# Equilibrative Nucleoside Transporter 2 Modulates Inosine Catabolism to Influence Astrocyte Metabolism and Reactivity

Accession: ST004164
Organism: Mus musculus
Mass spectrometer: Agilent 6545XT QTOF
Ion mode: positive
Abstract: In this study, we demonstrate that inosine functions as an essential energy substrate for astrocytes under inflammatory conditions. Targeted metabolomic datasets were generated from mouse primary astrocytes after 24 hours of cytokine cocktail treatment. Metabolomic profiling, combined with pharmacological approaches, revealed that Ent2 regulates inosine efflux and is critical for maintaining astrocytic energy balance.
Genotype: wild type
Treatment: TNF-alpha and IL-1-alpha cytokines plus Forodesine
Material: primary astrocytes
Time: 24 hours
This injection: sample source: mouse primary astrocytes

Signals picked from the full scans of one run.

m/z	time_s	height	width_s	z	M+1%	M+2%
700.839	227	4.9e2	2	-	-	-
406.910	227	4.8e2	3	-	-	-
618.837	227	4.4e2	2	-	-	-
348.926	227	4.3e2	3	-	-	-
544.879	227	4.3e2	2	-	-	-
626.823	227	3.6e2	3	-	-	-
462.876	227	5.7e2	3	-	-	-
364.899	227	4.1e2	2	-	-	-
544.821	227	4.0e2	3	-	-	-
536.835	227	3.5e2	3	-	-	-
309.934	227	3.3e2	2	-	-	-
422.884	227	3.3e2	2	-	-	-
340.881	228	1.0e3	5	-	-	-
430.871	228	8.7e2	3	-	-	-
84.964	228	6.9e2	5	-	-	-
446.845	228	6.5e2	4	-	-	-
486.837	228	5.0e2	4	-	-	-
274.910	228	3.9e2	2	-	-	-
520.860	228	3.8e2	2	-	-	-
372.886	228	3.6e2	3	-	-	-
375.098	228	3.5e2	2	-	-	-
454.832	228	3.5e2	2	-	-	-
250.891	228	8.7e2	8	-	-	-
290.883	228	6.7e2	6	-	-	-
282.896	228	6.1e2	4	-	-	-
462.818	228	3.9e2	3	-	-	-
96.928	229	6.1e2	6	-	-	-
404.834	229	5.3e2	4	-	-	-
470.806	229	4.5e2	5	-	-	-
502.811	229	4.2e2	3	-	-	-
478.792	229	3.3e2	4	-	-	-
366.840	229	3.0e2	3	-	-	-
364.842	229	1.1e3	6	-	-	-
388.860	229	5.4e2	5	-	-	-
306.857	230	1.1e3	8	-	-	-
372.829	230	7.2e2	7	-	-	-
494.766	230	4.5e2	5	-	-	-
486.779	230	4.5e2	5	-	-	-
380.816	230	7.1e2	5	-	-	-
412.821	230	3.8e2	4	-	-	-
510.741	231	5.9e2	7	-	-	-
428.795	231	5.5e2	6	-	-	-
356.855	231	4.5e2	4	-	-	-
388.803	231	1.2e3	8	-	-	-
324.830	231	4.0e2	5	-	-	-
390.801	232	3.1e2	5	-	-	-
444.769	232	5.7e2	9	-	-	-
502.753	232	3.1e2	4	-	-	-
229.155	233	6.4e2	5	-	-	-
162.113	233	6.4e2	14	-	-	-
526.714	233	5.4e2	7	-	-	-
422.749	233	4.5e2	14	-	-	-
157.169	233	4.2e2	11	-	-	-
406.775	233	4.1e2	9	-	-	-
298.813	234	1.1e3	39	-	-	-
420.751	234	1.0e3	12	-	-	-
460.743	234	6.0e2	10	-	-	-
542.688	234	3.8e2	8	-	-	-
284.837	234	3.4e2	5	-	-	-
462.740	234	2.6e2	4	-	-	-
82.914	234	3.1e2	5	-	-	-
340.803	235	3.9e2	8	-	-	-
138.066	235	3.4e2	4	-	-	-
95.060	235	2.6e2	2	-	-	-
217.129	235	4.5e2	3	-	-	-
476.716	235	4.0e2	10	-	-	-
356.777	236	3.2e2	10	-	-	-
300.811	236	4.0e2	13	-	-	-
354.779	237	8.7e2	15	-	-	-
241.154	237	4.4e2	6	-	-	-
202.179	238	4.2e2	10	-	-	-
153.138	238	3.9e2	13	-	-	-
109.076	238	3.2e2	5	-	-	-
436.724	238	6.6e2	16	-	-	-
98.975	238	5.1e2	7	-	-	-
125.071	238	4.1e2	5	-	-	-
170.092	239	6.0e2	9	-	-	-
85.028	239	5.8e2	6	-	-	-
96.069	239	5.1e2	8	-	-	-
95.060	239	2.6e2	5	-	-	-
165.054	240	3.7e2	11	-	-	-
222.988	240	3.1e2	5	-	-	-
260.944	240	3.0e2	3	-	-	-
147.077	240	7.3e2	4	-	-	-
227.186	240	5.2e2	63	-	-	-
244.969	240	3.9e2	6	-	-	-
159.168	240	2.7e2	11	-	-	-
156.102	241	7.0e2	4	-	-	-
90.055	241	4.5e2	10	-	-	-
222.112	241	3.6e2	9	-	-	-
370.752	241	3.2e2	8	-	-	-
140.126	241	2.8e2	5	-	-	-
136.062	241	1.1e3	7	-	-	-
101.071	241	7.4e2	6	-	-	-
200.094	241	6.2e2	8	-	-	-
88.021	242	5.1e2	4	-	-	-
134.026	242	6.8e2	6	-	-	-
69.034	243	6.5e2	5	-	-	-
104.071	243	5.0e2	3	-	-	-
443.088	245	6.5e2	6	-	-	-
252.904	245	6.4e2	6	-	-	-
368.109	245	4.3e2	5	-	-	-
82.914	245	3.3e2	5	-	-	-
71.074	246	4.7e2	5	-	-	-
306.088	246	4.3e2	5	-	-	-
106.112	246	3.7e2	5	-	-	-
383.068	246	3.9e2	4	-	-	-
441.090	247	7.6e2	7	-	-	-
522.201	247	5.4e2	5	-	-	-
561.153	247	4.3e2	3	-	-	-
399.043	247	1.2e3	6	-	-	-
80.974	247	1.1e3	6	-	-	-
214.948	247	9.6e2	6	-	-	-
240.099	247	9.4e2	6	-	-	-
794.294	247	7.5e2	3	-	-	-
262.103	247	7.1e2	5	-	-	-
344.072	247	5.0e2	6	-	-	-
268.878	247	4.0e2	5	-	-	-
207.206	247	3.7e2	3	-	-	-
426.112	248	1.1e3	7	-	-	-
322.062	248	1.0e3	7	-	-	-
412.115	248	3.9e2	5	-	-	-
627.171	248	3.6e2	3	-	-	-
62.964	248	4.7e2	4	-	-	-
444.086	248	4.1e2	5	-	-	-
186.197	250	4.1e2	65	-	-	-
100.076	251	4.5e2	7	-	-	-
124.087	251	6.8e2	41	-	-	-
276.191	252	1.1e3	5	-	-	-
140.126	252	3.8e2	2	-	-	-
101.060	252	7.6e2	12	-	-	-
153.138	252	5.0e2	76	-	-	-
102.091	252	3.6e2	5	-	-	-
56.049	252	3.4e2	3	-	-	-
108.080	252	2.6e2	4	-	-	-
244.901	253	5.4e2	3	-	-	-
139.094	253	2.7e2	4	-	-	-
152.070	253	2.4e2	6	-	-	-
113.060	253	2.2e2	5	-	-	-
228.927	253	4.6e2	3	-	-	-
195.003	253	4.2e2	4	-	-	-
91.054	253	3.5e2	16	-	-	-
465.333	253	2.9e2	7	-	-	-
288.289	253	2.7e2	4	-	-	-
429.239	254	3.9e2	8	-	-	-
261.053	255	3.8e2	4	-	-	-
135.044	255	3.0e2	5	-	-	-
576.064	255	8.7e2	4	-	-	-
276.000	255	4.7e2	5	-	-	-
167.107	255	3.1e2	10	-	-	-
204.226	256	7.2e2	67	-	-	-
291.974	256	5.5e2	6	-	-	-
560.090	256	3.7e2	3	-	-	-
213.208	256	3.5e2	18	-	-	-
110.096	257	1.0e3	75	-	-	-
172.181	257	8.8e2	75	-	-	-
121.101	257	2.7e2	4	-	-	-
556.218	257	3.4e2	2	-	-	-
269.233	257	3.2e2	9	-	-	-
370.753	258	3.1e2	4	-	-	-
438.722	258	3.7e2	4	-	-	-
322.107	259	4.4e2	3	-	-	-
300.811	259	3.6e2	13	-	-	-
111.080	259	3.0e2	8	-	-	-
405.208	260	9.0e2	6	-	-	-
356.778	260	3.1e2	6	-	-	-
79.054	262	3.3e2	7	-	-	-
588.189	262	3.4e2	3	-	-	-
99.044	262	3.3e2	5	-	-	-
314.786	263	5.0e2	34	-	-	-
139.075	263	2.8e2	3	-	-	-
381.079	264	6.0e2	5	-	-	-
103.955	264	3.4e2	12	-	-	-
113.115	264	8.9e2	76	-	-	-
152.070	265	3.1e2	4	-	-	-
82.065	265	8.5e2	89	-	-	-
266.865	265	3.4e2	11	-	-	-
75.092	266	3.9e2	23	-	-	-
143.154	267	4.6e2	58	-	-	-
113.060	268	2.4e2	4	-	-	-
290.134	269	4.8e2	3	-	-	-
99.099	269	4.5e2	93	-	-	-
288.289	269	3.0e2	3	-	-	-
135.044	269	2.9e2	4	-	-	-
348.068	269	7.4e2	3	-	-	-
483.037	269	7.0e2	4	-	-	-
499.011	269	6.6e2	4	-	-	-
219.025	269	6.2e2	3	-	-	-
78.985	269	4.0e2	7	-	-	-
262.129	270	7.3e2	4	-	-	-
520.992	270	6.1e2	3	-	-	-
392.058	270	4.8e2	2	-	-	-
296.065	270	4.2e2	5	-	-	-
294.057	270	3.7e2	2	-	-	-
465.333	270	3.0e2	7	-	-	-
443.066	270	1.1e3	4	-	-	-
215.138	270	4.8e2	6	-	-	-
536.966	270	3.9e2	3	-	-	-
121.064	270	3.5e2	12	-	-	-
496.995	270	2.9e2	2	-	-	-
122.097	271	3.5e2	10	-	-	-
296.116	271	1.0e3	5	-	-	-
481.021	271	4.0e2	2	-	-	-
113.023	271	4.0e2	3	-	-	-
241.130	272	7.1e2	5	-	-	-
131.033	272	4.9e2	3	-	-	-
229.979	272	1.2e3	4	-	-	-
430.962	272	1.0e3	3	-	-	-
375.098	272	8.6e2	7	-	-	-
414.988	272	7.4e2	3	-	-	-
468.918	272	7.2e2	3	-	-	-
452.944	272	6.6e2	4	-	-	-
207.997	272	6.6e2	4	-	-	-
446.935	272	6.1e2	3	-	-	-
437.302	272	5.1e2	66	-	-	-
192.025	272	4.5e2	3	-	-	-
637.951	272	3.9e2	2	-	-	-
57.034	272	3.9e2	3	-	-	-
446.134	272	3.5e2	3	-	-	-
104.070	272	2.5e2	4	-	-	-
100.076	273	4.8e2	11	-	-	-
263.925	273	3.5e2	3	-	-	-
129.102	274	1.0e3	9	-	-	-
79.054	274	3.6e2	13	-	-	-
112.076	274	3.7e2	8	-	-	-
213.207	274	3.4e2	5	-	-	-
113.060	275	3.9e2	14	-	-	-
420.751	275	3.2e2	2	-	-	-
165.054	275	3.5e2	30	-	-	-
178.873	276	7.8e2	6	-	-	-
157.169	276	4.9e2	57	-	-	-
282.838	276	4.9e2	3	-	-	-
354.779	276	3.9e2	2	-	-	-
127.075	276	2.6e2	4	-	-	-
287.904	277	4.5e2	3	-	-	-
386.956	278	3.4e2	2	-	-	-
139.051	278	3.4e2	14	-	-	-
247.912	278	8.8e2	5	-	-	-
215.964	278	7.7e2	3	-	-	-
88.040	278	5.2e2	3	-	-	-
402.929	278	4.5e2	2	-	-	-
209.956	278	4.3e2	3	-	-	-
424.912	278	3.2e2	2	-	-	-
347.084	279	6.5e2	3	-	-	-
139.094	279	3.2e2	5	-	-	-
156.149	280	5.5e2	78	-	-	-
198.087	280	3.6e2	2	-	-	-
181.109	281	5.8e2	5	-	-	-
95.060	281	5.1e2	39	-	-	-
210.086	281	5.8e2	4	-	-	-
122.081	281	3.4e2	3	-	-	-
162.076	282	6.9e2	3	-	-	-
70.065	282	6.4e2	61	-	-	-
213.208	282	3.9e2	9	-	-	-
108.080	282	3.3e2	5	-	-	-
121.040	282	3.1e2	4	-	-	-
156.102	283	7.5e2	5	-	-	-
55.054	283	5.3e2	89	-	-	-
245.113	283	6.9e2	3	-	-	-
79.054	283	3.9e2	16	-	-	-
127.075	283	3.3e2	8	-	-	-
139.095	284	2.9e2	4	-	-	-
162.899	284	6.0e2	26	-	-	-
130.050	286	3.3e2	5	-	-	-
251.982	286	2.8e2	6	-	-	-
125.071	287	4.4e2	79	-	-	-
169.086	287	3.0e2	10	-	-	-
123.091	287	3.0e2	4	-	-	-
142.142	287	6.2e2	59	-	-	-
111.080	287	4.7e2	32	-	-	-
249.108	287	4.1e2	3	-	-	-
155.070	287	2.8e2	7	-	-	-
120.065	288	5.5e2	2	-	-	-
420.750	288	4.2e2	22	-	-	-
99.044	288	3.6e2	18	-	-	-
119.088	290	3.0e2	3	-	-	-
308.091	291	8.1e2	3	-	-	-
346.047	291	5.7e2	2	-	-	-
105.954	291	2.9e2	4	-	-	-
436.137	292	8.4e2	4	-	-	-
165.054	292	4.2e2	15	-	-	-
100.076	292	2.9e2	7	-	-	-
122.097	292	4.1e2	55	-	-	-
109.064	292	3.6e2	8	-	-	-
124.076	293	4.0e2	2	-	-	-
143.118	293	3.0e2	5	-	-	-
354.779	293	4.0e2	23	-	-	-
139.095	293	3.2e2	5	-	-	-
78.985	294	3.8e2	5	-	-	-
109.076	294	4.6e2	76	-	-	-
427.377	294	2.9e2	7	-	-	-
119.087	295	3.0e2	5	-	-	-
404.776	296	4.7e2	23	-	-	-
251.982	296	3.0e2	5	-	-	-
282.839	296	6.8e2	26	-	-	-
288.288	296	3.3e2	8	-	-	-
322.831	297	4.9e2	24	-	-	-
153.091	297	3.1e2	8	-	-	-
104.071	297	3.0e2	5	-	-	-
147.169	297	9.3e2	32	-	-	-
286.212	297	7.9e2	11	-	-	-
90.110	297	3.9e2	11	-	-	-
108.080	298	2.9e2	2	-	-	-
298.813	298	6.2e2	25	-	-	-
338.805	298	5.1e2	25	-	-	-
155.070	298	3.1e2	8	-	-	-
159.168	299	8.9e2	44	-	-	-
107.086	299	3.9e2	7	-	-	-
183.102	299	2.6e2	9	-	-	-
135.044	299	2.5e2	6	-	-	-
139.095	300	3.8e2	16	-	-	-
121.040	300	3.4e2	10	-	-	-
195.138	300	2.6e2	5	-	-	-
128.953	300	4.1e2	9	-	-	-
103.955	301	7.5e2	24	-	-	-
266.865	301	5.0e2	24	-	-	-
98.975	301	8.9e2	37	-	-	-
261.174	301	7.8e2	26	-	-	-
370.052	301	5.7e2	2	-	-	-
386.026	301	5.4e2	3	-	-	-
237.195	301	3.0e2	5	-	-	-
115.076	301	2.9e2	5	-	-	-
96.080	302	7.8e2	91	-	-	-
426.047	302	7.0e2	3	-	-	-
468.093	302	6.8e2	3	-	-	-
143.117	302	3.4e2	8	-	-	-
388.803	302	3.0e2	2	-	-	-
137.097	303	3.3e2	9	-	-	-
465.332	303	2.9e2	10	-	-	-
75.092	304	4.7e2	33	-	-	-
213.207	304	3.2e2	14	-	-	-
139.075	305	5.6e2	40	-	-	-
227.186	305	3.1e2	13	-	-	-
79.054	306	4.4e2	14	-	-	-
333.195	306	4.4e2	5	-	-	-
705.981	306	4.2e2	2	-	-	-
668.024	307	1.1e3	4	-	-	-
320.218	307	8.5e2	7	-	-	-
683.998	307	5.7e2	3	-	-	-
186.075	307	4.7e2	4	-	-	-
113.060	307	4.7e2	37	-	-	-
115.076	307	3.9e2	6	-	-	-
123.055	307	8.4e2	4	-	-	-
59.060	307	6.5e2	46	-	-	-
78.985	307	6.0e2	20	-	-	-
652.050	307	4.7e2	2	-	-	-
427.377	307	4.5e2	36	-	-	-
182.082	307	4.0e2	8	-	-	-
446.135	307	4.0e2	2	-	-	-
116.071	307	3.5e2	3	-	-	-
402.097	307	3.1e2	3	-	-	-
375.098	308	1.1e3	4	-	-	-
84.045	308	8.9e2	3	-	-	-
258.110	308	8.5e2	4	-	-	-
463.317	308	4.7e2	74	-	-	-
156.077	308	4.1e2	4	-	-	-
337.141	308	3.8e2	2	-	-	-
95.060	308	3.7e2	15	-	-	-
154.086	308	3.0e2	4	-	-	-
196.868	308	9.5e2	3	-	-	-
122.081	308	8.7e2	6	-	-	-
104.071	308	7.0e2	4	-	-	-
212.842	308	6.7e2	4	-	-	-
103.086	308	5.5e2	24	-	-	-
99.044	308	4.3e2	31	-	-	-
102.055	308	3.2e2	5	-	-	-
180.894	309	4.3e2	3	-	-	-
143.154	309	3.4e2	5	-	-	-
111.044	309	3.2e2	14	-	-	-
155.070	310	3.4e2	9	-	-	-
108.080	310	2.7e2	4	-	-	-
162.899	311	4.1e2	5	-	-	-
143.117	311	3.4e2	2	-	-	-
90.110	311	3.0e2	4	-	-	-
266.865	311	3.5e2	3	-	-	-
282.839	312	5.0e2	5	-	-	-
322.831	312	4.1e2	3	-	-	-
153.091	312	3.5e2	15	-	-	-
113.115	312	5.7e2	5	-	-	-
109.064	312	3.8e2	4	-	-	-
298.813	313	3.9e2	3	-	-	-
100.076	313	3.7e2	5	-	-	-
213.207	313	3.7e2	11	-	-	-
157.169	313	3.1e2	7	-	-	-
251.982	313	3.0e2	9	-	-	-
112.051	314	8.3e2	3	-	-	-
347.025	314	5.4e2	2	-	-	-
124.076	314	4.3e2	13	-	-	-
384.979	314	6.8e2	2	-	-	-
511.096	314	6.3e2	3	-	-	-
527.068	314	5.2e2	3	-	-	-
86.060	315	8.9e2	46	-	-	-
325.043	315	6.6e2	3	-	-	-
184.073	316	7.4e2	4	-	-	-
446.134	316	6.5e2	8	-	-	-
152.070	316	4.2e2	36	-	-	-
112.076	316	3.6e2	6	-	-	-
465.332	316	3.2e2	9	-	-	-
290.020	316	1.1e3	2	-	-	-
234.025	316	1.0e3	3	-	-	-
